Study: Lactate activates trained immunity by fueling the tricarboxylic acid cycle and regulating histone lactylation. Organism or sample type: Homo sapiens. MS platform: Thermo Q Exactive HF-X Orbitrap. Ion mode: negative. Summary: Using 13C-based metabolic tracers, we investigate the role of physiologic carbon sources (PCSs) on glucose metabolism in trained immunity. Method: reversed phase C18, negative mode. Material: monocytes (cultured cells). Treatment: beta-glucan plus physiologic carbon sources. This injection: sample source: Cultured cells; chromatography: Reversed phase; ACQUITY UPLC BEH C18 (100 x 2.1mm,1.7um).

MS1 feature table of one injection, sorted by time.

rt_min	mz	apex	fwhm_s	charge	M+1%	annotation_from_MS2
0.63	384.037	5.0e5	2	-	-
0.63	198.918	4.8e5	2	-	-
0.63	245.043	3.6e5	2	-	-
0.63	444.975	3.4e5	2	-	-
0.63	354.026	3.4e5	2	-	-
0.63	324.093	3.4e5	3	-	-
0.63	73.029	3.2e5	2	-	-
0.63	505.988	3.0e5	2	-	-
0.63	307.073	2.8e5	2	-	-
0.63	228.064	2.8e5	3	-	-
0.63	147.030	2.5e5	3	-	-
0.64	124.007	2.9e8	2	1	0
0.64	271.004	2.1e7	3	1	4
0.64	249.022	1.3e7	2	1	4
0.64	243.966	8.0e6	2	-	-
0.64	125.011	5.6e6	3	-	-
0.64	112.986	3.3e6	2	-	-
0.64	154.928	2.3e6	2	-	-
0.64	259.940	2.3e6	3	-	-
0.64	125.007	2.1e6	3	-	-
0.64	92.928	2.0e6	3	-	-
0.64	88.040	1.9e6	3	-	-
0.64	94.925	1.4e6	2	-	-
0.64	79.957	1.2e6	3	1	10
0.64	390.962	9.8e5	2	-	-
0.64	131.046	9.2e5	3	-	-
0.64	125.004	9.2e5	3	-	-
0.64	164.957	8.4e5	2	-	-
0.64	215.033	7.8e5	3	-	-
0.64	174.041	7.2e5	4	-	-
0.64	160.842	6.5e5	2	-	-
0.64	156.925	5.6e5	2	-	-
0.64	225.061	5.4e5	4	-	-
0.64	301.924	5.1e5	2	-	-
0.64	308.098	4.5e5	2	-	-
0.64	108.902	4.2e5	3	-	-
0.64	170.902	4.1e5	2	-	-
0.64	123.627	3.9e5	3	-	-
0.64	279.026	3.9e5	2	-	-
0.64	232.902	3.6e5	2	-	-
0.64	317.899	3.6e5	2	-	-
0.64	75.009	3.1e5	3	-	-
0.64	293.042	2.9e5	2	-	-
0.64	106.981	2.6e5	3	-	-
0.64	243.038	2.6e5	2	-	-
0.64	272.003	2.5e5	2	-	-
0.65	181.966	8.2e6	2	1	2
0.65	286.978	7.2e6	2	1	4
0.65	127.051	2.0e6	3	1	5
0.65	197.940	2.0e6	3	-	-
0.65	146.065	1.4e6	3	-	-
0.65	104.035	1.2e6	4	-	-
0.65	203.020	9.3e5	3	-	-
0.65	252.054	8.8e5	4	1	8
0.65	418.000	8.8e5	2	-	-
0.65	433.974	7.2e5	2	-	-
0.65	406.936	6.0e5	2	-	-
0.65	199.937	5.6e5	3	-	-
0.65	328.962	5.3e5	2	-	-
0.65	344.936	3.9e5	2	-	-
0.65	205.017	3.6e5	3	-	-
0.65	87.009	2.8e5	5	-	-
0.65	265.020	2.7e5	3	-	-
0.65	286.060	2.7e5	2	-	-
0.66	124.007	1.5e8	2	1	0
0.66	89.024	1.0e8	2	1	3
0.66	187.042	4.5e7	2	1	7
0.66	186.046	1.1e7	2	-	-
0.66	256.049	4.4e6	3	1	8
0.66	157.012	3.9e6	2	1	5
0.66	146.983	1.6e6	3	-	-
0.66	292.058	1.2e6	3	-	-
0.66	308.032	6.6e5	3	-	-
0.66	208.983	5.8e5	3	-	-
0.66	148.980	4.9e5	3	-	-
0.66	162.957	3.7e5	3	-	-
0.66	216.068	3.7e5	2	-	-
0.66	224.957	3.5e5	3	-	-
0.66	218.994	2.8e5	3	-	-
0.67	201.038	1.2e7	3	1	7
0.67	191.995	6.6e6	5	1	3
0.67	128.960	6.2e6	2	-	-
0.67	236.021	4.5e6	3	1	6
0.67	213.049	2.6e6	3	1	5
0.67	251.995	2.0e6	3	1	5
0.67	257.075	1.3e6	2	-	-
0.67	298.069	1.3e6	3	-	-
0.67	118.051	1.3e6	3	-	-
0.67	164.957	1.2e6	5	-	-
0.67	174.088	8.1e5	3	-	-
0.67	230.064	5.0e5	3	-	-
0.67	104.954	4.7e5	6	-	-
0.67	273.049	3.9e5	2	-	-
0.67	259.982	3.6e5	3	-	-
0.67	125.001	3.2e5	3	-	-
0.67	89.024	6.8e7	2	-	-
0.67	112.986	1.8e7	2	-	-	C2F3O2-
0.67	157.012	6.0e6	2	1	4
0.67	207.969	2.1e6	5	-	-
0.67	102.957	1.6e6	6	-	-
0.67	172.986	1.4e6	3	-	-
0.67	217.012	1.3e6	3	-	-
0.67	115.021	8.4e5	2	-	-
0.67	206.103	7.9e5	2	-	-
0.67	277.073	6.9e5	3	-	-
0.67	249.078	6.8e5	3	-	-
0.67	229.023	6.6e5	3	-	-
0.67	269.087	6.3e5	3	-	-
0.67	139.985	5.5e5	3	-	-
0.67	180.931	5.3e5	5	-	-
0.67	118.931	4.9e5	6	-	-
0.67	151.061	4.7e5	3	-	-
0.67	146.082	4.7e5	3	-	-
0.67	179.056	4.6e5	5	-	-
0.67	275.956	3.2e5	5	-	-
0.67	343.943	3.1e5	6	-	-
0.68	189.058	6.4e6	3	1	6
0.68	242.076	3.4e6	2	1	6
0.68	128.035	3.4e6	6	1	6
0.68	277.058	2.9e6	3	1	4
0.68	188.021	2.0e6	2	-	-
0.68	293.032	1.9e6	2	1	7
0.68	188.061	1.6e6	2	-	-
0.68	247.063	1.6e6	2	1	6
0.68	173.009	1.3e6	2	-	-
0.68	258.049	1.3e6	3	1	7
0.68	156.028	9.0e5	4	-	-
0.68	190.018	6.3e5	2	-	-
0.68	265.995	5.9e5	2	-	-
0.68	298.113	5.4e5	2	-	-
0.68	71.014	4.6e5	3	-	-
0.68	101.024	3.9e5	3	-	-
0.68	246.066	3.6e5	2	-	-
0.68	314.087	3.4e5	2	-	-
0.68	239.077	2.6e5	3	-	-
0.69	88.040	3.6e7	3	1	1
0.69	130.062	2.1e7	2	1	4	C4H8N3O2-
0.69	198.050	1.5e7	3	1	5
0.69	167.021	7.1e6	3	1	5	Uric acid, C5H4N4O3 [M-H]-
0.69	214.023	5.4e6	3	1	5
0.69	283.113	3.4e6	2	1	9
0.69	154.062	2.6e6	6	1	5	histidine, C6H9N3O2 [M-H]-
0.69	299.087	2.4e6	2	-	-
0.69	103.040	1.6e6	3	1	4
0.69	203.995	8.9e5	2	-	-
0.69	266.037	7.7e5	3	-	-
0.69	250.021	7.3e5	4	-	-
0.69	349.998	5.1e5	3	-	-
0.69	282.011	4.8e5	3	-	-
0.69	365.972	4.2e5	3	-	-
0.69	191.073	3.8e5	2	-	-
0.69	351.101	3.2e5	2	-	-
0.69	149.046	3.1e5	2	-	-
0.69	205.992	2.8e5	2	-	-
0.69	334.024	2.8e5	3	-	-
0.70	88.040	2.1e7	2	-	-
0.70	112.986	1.7e7	3	1	2	C2F3O2-
0.70	112.052	1.2e6	3	1	5
0.70	145.051	1.0e6	2	-	-
0.70	147.066	7.2e5	2	-	-
0.70	114.056	6.6e5	3	-	-
0.70	222.098	6.2e5	3	1	11
0.70	199.038	4.8e5	3	-	-
0.70	180.034	3.5e5	2	-	-
0.70	215.054	2.7e5	4	-	-
0.70	178.018	2.6e5	2	-	-
0.71	124.007	3.8e7	3	-	-
0.71	135.031	6.0e6	2	1	9	C5H3N4O-
0.71	116.072	2.1e6	4	1	4
0.71	242.078	4.8e5	2	-	-
0.72	112.986	2.0e7	2	1	2	C2F3O2-
0.72	151.026	1.6e7	2	1	6
0.72	128.960	7.6e6	4	1	2
0.72	111.020	2.3e6	5	1	4
0.72	196.947	6.2e5	4	-	-
0.72	243.062	5.8e5	3	1	9
0.72	184.059	4.2e5	4	-	-
0.72	348.896	3.7e5	5	-	-
0.72	332.922	2.8e5	5	-	-
0.73	135.031	1.1e7	3	1	5	C5H3N4O-
0.73	180.973	1.0e6	6	1	4
0.73	264.934	9.6e5	5	1	4
0.73	248.960	7.7e5	6	1	6
0.73	203.019	6.4e5	3	-	-
0.73	280.908	5.7e5	5	1	6
0.73	219.013	4.5e5	3	-	-
0.74	267.073	8.2e6	4	1	11
0.74	180.067	7.4e5	2	1	6
0.74	335.061	6.8e5	4	1	11
0.74	145.098	5.3e5	9	-	-
0.74	351.035	5.3e5	4	1	13
0.74	216.031	2.6e5	2	1	5
0.75	151.026	1.4e7	2	1	6
0.75	88.040	3.3e6	4	-	-
0.76	128.960	6.5e6	4	-	-
0.76	89.024	6.2e6	3	-	-
0.76	173.104	6.2e5	11	-	-	C6H14N4O2 [M-H]-
0.76	148.044	4.5e5	18	-	-
0.77	112.986	1.3e7	3	-	-	C2F3O2-
0.77	88.040	2.5e6	4	-	-
